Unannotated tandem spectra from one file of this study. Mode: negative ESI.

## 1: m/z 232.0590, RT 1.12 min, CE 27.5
S, > 50 %	164.0716
M, 10–50 %	147.0452

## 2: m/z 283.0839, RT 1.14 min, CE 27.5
S, > 50 %	265.0737, 283.0828

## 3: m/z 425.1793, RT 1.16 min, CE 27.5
S, > 50 %	69.0360

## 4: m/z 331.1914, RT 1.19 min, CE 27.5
S, > 50 %	331.1919

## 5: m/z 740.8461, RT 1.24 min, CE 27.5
S, > 50 %	112.9857
M, 10–50 %	98.3362

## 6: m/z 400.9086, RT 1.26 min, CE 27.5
S, > 50 %	112.9856
M, 10–50 %	68.9828

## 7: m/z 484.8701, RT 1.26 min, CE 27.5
S, > 50 %	112.9856
M, 10–50 %	68.9628

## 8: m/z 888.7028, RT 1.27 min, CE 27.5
S, > 50 %	98.3356, 112.9859

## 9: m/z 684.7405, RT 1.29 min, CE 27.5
S, > 50 %	112.9856
M, 10–50 %	69.1492, 264.9337

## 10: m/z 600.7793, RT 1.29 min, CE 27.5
S, > 50 %	112.9857
M, 10–50 %	68.9916

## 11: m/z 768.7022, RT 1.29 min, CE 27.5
S, > 50 %	112.9856
M, 10–50 %	98.3340, 128.9597, 264.9344

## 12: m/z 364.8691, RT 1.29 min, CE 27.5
S, > 50 %	112.9857
M, 10–50 %	128.9596
